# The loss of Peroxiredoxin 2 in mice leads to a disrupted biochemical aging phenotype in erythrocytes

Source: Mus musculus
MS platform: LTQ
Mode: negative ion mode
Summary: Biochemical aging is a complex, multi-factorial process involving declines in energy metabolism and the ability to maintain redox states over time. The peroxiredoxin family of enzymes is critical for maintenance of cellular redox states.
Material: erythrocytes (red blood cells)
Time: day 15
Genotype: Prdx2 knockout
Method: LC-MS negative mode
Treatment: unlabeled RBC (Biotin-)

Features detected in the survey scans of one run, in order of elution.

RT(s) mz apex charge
292 335.6 1.9e3 -
292 372.3 1.8e3 -
292 303.5 1.8e3 -
292 521.7 1.4e3 -
292 378.9 1.3e3 -
292 262.3 1.2e3 -
292 358.7 1.2e3 -
292 460.3 1.2e3 -
292 385.5 9.5e2 -
292 345.5 1.2e4 1
292 344.5 1.1e4 -
292 343.5 6.0e3 -
292 342.5 5.0e3 -
292 170.2 2.4e3 -
292 572.2 2.0e3 -
292 340.4 1.9e3 -
292 523.3 1.6e3 -
292 427.4 1.5e3 -
292 348.5 1.5e3 -
292 577.1 1.3e3 -
292 336.9 1.2e3 -
292 598.4 1.0e3 -
292 433.2 1.0e3 -
293 338.6 2.4e3 -
293 502.3 2.2e3 -
293 608.4 1.7e3 -
293 508.8 1.4e3 -
293 466.7 1.4e3 -
293 450.7 1.3e3 -
293 431.9 1.3e3 -
293 557.4 1.2e3 -
293 474.2 1.2e3 -
293 398.0 1.1e3 -
293 621.9 9.8e2 -
293 518.7 9.7e2 -
293 490.8 9.7e2 -
293 400.8 3.4e3 -
293 278.4 2.6e3 -
293 353.3 1.7e3 -
293 367.4 1.6e3 -
293 411.5 1.4e3 -
293 451.6 1.4e3 -
293 368.5 1.3e3 -
293 276.3 1.3e3 -
293 439.6 1.2e3 -
293 586.5 1.2e3 -
293 394.7 1.0e3 -
293 426.9 9.9e2 -
294 516.3 3.0e3 1
294 329.3 2.6e3 -
294 524.8 1.9e3 1
294 488.4 1.7e3 -
294 382.6 1.5e3 -
294 386.8 1.5e3 -
294 352.4 1.4e3 -
294 498.6 1.3e3 -
294 302.2 1.3e3 -
294 469.4 1.2e3 -
294 110.2 1.1e3 -
294 556.4 1.1e3 -
294 419.3 1.5e3 -
294 449.7 1.4e3 -
294 560.9 1.1e3 -
294 260.1 1.1e3 -
294 570.6 1.0e3 -
294 325.2 3.9e3 -
294 463.4 1.6e3 -
294 523.9 1.6e3 -
294 351.0 1.3e3 -
294 359.2 1.3e3 -
294 467.1 9.7e2 -
294 473.1 9.5e2 -
295 392.7 2.1e3 -
295 370.9 2.0e3 -
295 395.7 1.8e3 -
295 371.8 1.8e3 -
295 224.2 1.7e3 -
295 482.6 1.6e3 -
295 361.9 1.6e3 -
295 564.5 1.5e3 -
295 557.1 1.3e3 -
295 393.8 1.3e3 -
295 290.2 1.2e3 -
295 457.9 9.9e2 -
295 228.3 4.9e3 -
295 396.5 4.9e3 1
295 221.2 4.1e3 -
295 346.9 3.7e3 -
295 306.2 2.8e3 -
295 831.5 2.6e3 -
295 441.6 2.5e3 -
295 535.9 2.4e3 -
295 549.4 2.3e3 -
295 291.1 2.3e3 -
295 355.2 2.3e3 -
295 673.4 2.2e3 -
295 364.9 2.1e3 -
295 630.2 2.1e3 -
295 510.8 1.8e3 -
295 288.1 1.8e3 -
295 455.7 1.7e3 -
295 666.3 1.2e3 -
295 808.5 1.2e3 -
295 377.3 1.2e3 -
296 249.3 9.5e3 -
296 250.1 7.4e3 -
296 303.0 4.5e3 -
296 399.2 4.5e3 -
296 411.0 4.5e3 -
296 310.4 3.8e3 -
296 685.2 3.2e3 -
296 573.4 2.8e3 1
296 758.1 2.8e3 -
296 272.8 2.5e3 -
296 234.2 2.4e3 -
296 435.6 2.4e3 -
296 429.2 1.9e3 -
296 517.9 1.8e3 -
296 874.0 1.8e3 -
296 377.9 1.8e3 -
296 365.3 1.7e3 -
296 767.9 1.7e3 -
296 506.9 1.7e3 -
296 634.3 1.7e3 -
296 642.3 1.7e3 -
296 397.0 1.6e3 -
296 374.0 1.6e3 -
296 550.1 1.5e3 -
296 509.5 1.4e3 -
296 529.3 1.4e3 -
296 602.5 1.3e3 -
296 447.6 1.1e3 -
296 235.1 1.0e4 -
296 379.9 8.0e3 -
296 210.0 5.2e3 -
296 376.7 3.6e3 -
296 276.2 2.9e3 -
296 433.7 2.7e3 -
296 606.0 2.5e3 -
296 460.4 2.5e3 -
296 216.8 2.4e3 -
296 492.6 1.9e3 -
296 489.4 1.8e3 -
296 540.8 1.7e3 -
296 478.9 1.5e3 -
296 425.6 1.4e3 -
296 691.4 1.2e3 -
296 470.2 1.1e3 -
296 266.4 7.1e3 -
296 265.2 4.4e3 -
296 261.1 4.3e3 -
296 373.4 3.3e3 -
296 388.8 2.8e3 -
296 220.3 2.6e3 -
296 462.5 2.3e3 -
296 370.1 2.2e3 -
296 572.3 2.2e3 -
296 363.2 2.1e3 -
296 839.1 2.0e3 -
296 857.5 2.0e3 -
296 374.5 2.0e3 -
296 430.7 1.8e3 -
296 835.2 1.8e3 -
296 416.6 1.6e3 -
296 696.0 1.5e3 -
296 457.1 1.4e3 -
296 358.0 1.3e3 -
296 540.1 1.3e3 -
296 454.2 1.2e3 -
297 405.8 2.4e3 -
297 421.2 2.0e3 -
297 309.0 1.9e3 -
297 398.4 1.8e3 -
297 427.4 1.7e3 -
297 469.0 1.7e3 -
297 423.2 1.6e3 -
297 585.7 1.6e3 -
297 415.3 1.5e3 -
297 495.3 1.2e3 -
297 413.8 1.1e3 -
297 464.5 2.5e3 -
297 461.3 1.9e3 -
297 548.5 1.8e3 -
297 467.5 1.4e3 -
297 592.4 1.4e3 -
297 522.2 1.4e3 -
297 544.3 1.2e3 -
298 360.1 4.4e3 -
298 242.2 2.4e3 -
298 464.9 2.0e3 -
298 357.6 1.7e3 -
298 481.5 1.6e3 -
298 459.3 1.3e3 -
298 405.1 1.3e3 -
298 805.9 1.3e3 -
298 604.2 1.1e3 -
298 292.1 1.1e3 -
298 366.1 1.0e3 -
298 436.0 1.0e3 -
298 311.1 8.8e3 -
298 361.1 2.3e3 -
298 556.1 2.3e3 -
298 404.1 1.8e3 -
298 349.1 1.5e3 -
298 478.6 1.3e3 -
298 558.1 1.2e3 -
298 485.9 1.1e3 -
298 411.7 1.0e3 -
299 414.6 1.6e3 -
299 394.0 1.5e3 -
299 415.6 1.3e3 -
299 607.1 1.3e3 -
299 303.5 1.2e3 -
299 250.3 6.4e3 -
299 456.3 4.8e3 1
299 234.2 1.9e3 -
299 450.2 1.6e3 1
299 447.1 1.3e3 -
299 498.1 1.2e3 1
299 409.8 1.1e3 -
299 352.3 1.1e3 -
299 370.5 1.6e3 -
299 431.6 1.4e3 -
299 274.1 1.0e3 -
300 362.7 1.9e3 -
300 455.9 1.8e3 -
300 308.5 1.4e3 -
300 632.1 1.2e3 -
300 329.1 3.8e3 -
300 449.1 3.0e3 -
300 659.1 1.6e3 1
300 654.1 1.1e3 -
300 444.9 1.1e3 -
300 430.2 1.1e3 -
300 527.3 1.1e3 -
301 528.2 1.0e3 -
301 344.0 1.0e3 -
301 287.6 1.0e3 -
301 266.5 9.7e3 -
301 817.6 1.0e3 -
301 335.9 9.6e2 -
302 325.4 3.3e3 -
302 504.2 3.3e3 1
302 574.2 1.4e3 -
302 492.7 9.9e2 -
302 396.4 1.9e3 -
302 497.3 1.6e3 -
302 469.3 1.2e3 -
302 716.1 1.1e3 -
303 434.9 1.7e3 -
303 429.7 1.2e3 -
303 344.6 3.0e3 -
303 252.6 1.8e3 -
303 248.3 1.5e3 -
303 484.9 1.4e3 -
303 526.3 1.2e3 -
303 459.5 1.1e3 -
303 357.6 1.1e3 -
303 715.7 9.7e2 -
303 261.1 6.4e3 -
303 312.5 3.7e3 -
303 491.3 1.8e3 -
303 684.4 1.7e3 -
303 358.6 1.6e3 -
303 649.0 1.6e3 -
303 363.4 1.5e3 -
303 570.6 1.2e3 -
303 831.3 1.1e3 -
304 298.3 9.4e3 -
304 221.2 5.8e3 -
304 215.2 5.1e3 -
304 524.1 2.3e3 -
304 468.4 2.1e3 -
304 263.2 1.8e3 -
304 355.2 1.8e3 -
304 510.1 1.6e3 -
304 419.2 1.6e3 -
304 425.1 1.6e3 -
304 509.3 1.4e3 -
304 405.4 1.3e3 -
304 666.4 1.1e3 -
304 669.6 1.1e3 -
304 546.6 1.1e3 -
304 462.3 1.1e3 -
304 506.4 9.9e2 -
304 239.1 5.5e3 -
304 428.8 2.8e3 -
304 382.4 1.7e3 -
304 581.2 1.3e3 -
304 548.2 1.2e3 -
304 780.1 1.1e3 -
304 620.2 1.1e3 -
304 347.5 9.9e2 -
305 311.3 1.3e4 -
305 267.2 1.0e4 1
305 648.0 3.6e3 -
305 474.1 2.2e3 -
305 387.0 2.1e3 -
305 374.8 2.0e3 -
305 452.5 1.7e3 -
305 476.4 1.4e3 -
305 458.8 1.3e3 -
305 555.5 1.1e3 -
305 385.2 2.2e3 -
305 406.2 1.5e3 -
305 460.1 1.4e3 -
305 461.4 1.3e3 -
305 486.8 1.3e3 -
305 600.1 1.2e3 -
305 465.4 1.2e3 -
305 467.6 1.2e3 -
306 266.4 1.2e4 -
306 274.9 4.6e3 -
306 410.8 3.0e3 -
306 464.7 2.2e3 -
306 358.0 1.7e3 -
306 396.1 1.3e3 -
306 554.0 1.2e3 -
306 512.6 1.1e3 -
306 569.3 1.0e3 -
306 274.0 1.0e4 -
306 327.2 7.8e3 -
306 336.0 5.3e3 -
306 228.2 4.6e3 -
306 396.9 2.0e3 -
306 437.1 1.9e3 -
306 391.2 1.5e3 -
306 871.3 1.5e3 -
306 677.3 1.5e3 -
306 414.3 1.5e3 -
306 588.1 1.2e3 -
306 499.3 1.2e3 -
307 206.3 1.1e4 -
307 335.3 7.3e3 -
307 344.2 5.1e3 -
307 348.5 4.1e3 -
307 722.5 1.4e3 1
307 288.2 1.4e3 -
307 466.7 1.3e3 -
307 791.4 1.3e3 -
307 348.8 5.5e3 -
307 336.3 4.7e3 -
307 364.4 4.1e3 -
307 728.3 3.3e3 1
307 418.9 3.2e3 -
307 238.2 2.0e3 -
307 290.2 1.4e3 -
307 884.8 1.4e3 -
307 564.9 1.0e3 -
307 613.5 1.0e3 -
307 579.3 1.0e3 -
307 496.3 1.0e3 -
307 524.6 2.5e3 1
307 363.6 2.2e3 -
307 216.3 2.1e3 -
307 834.3 1.7e3 -
307 835.3 1.7e3 -
307 398.5 1.7e3 -
307 619.1 1.1e3 -
308 379.3 6.3e3 -
308 462.7 2.7e3 -
308 202.3 2.2e3 -
308 760.3 1.7e3 -
308 543.6 1.6e3 -
308 493.5 1.2e3 -
308 273.3 6.3e3 -
308 712.2 3.7e3 1
308 440.5 3.0e3 -
308 685.3 1.5e3 -
308 577.3 1.3e3 -
308 735.3 1.0e3 -
309 370.6 9.3e3 -
309 301.1 9.2e3 -
309 263.3 8.6e3 -
309 389.2 6.6e3 -
309 390.1 4.3e3 -
309 274.4 2.9e3 -
309 540.2 2.5e3 -
309 394.3 2.4e3 -
309 576.3 1.9e3 -
309 352.4 1.9e3 -
309 481.9 1.7e3 -
309 515.5 1.4e3 -
309 465.2 1.4e3 -
309 552.7 1.1e3 -
309 443.8 1.0e3 -
309 494.1 1.8e3 -
309 546.2 1.3e3 -
309 608.5 1.1e3 -
309 514.2 1.1e3 -
310 104.3 5.5e3 -
310 376.2 4.0e3 -
310 142.2 3.1e3 -
310 391.9 2.6e3 -
310 435.3 1.5e3 -
310 658.3 2.5e3 -
310 340.3 2.4e3 -
310 584.2 2.3e3 -
310 594.6 2.1e3 -
310 563.5 1.5e3 -
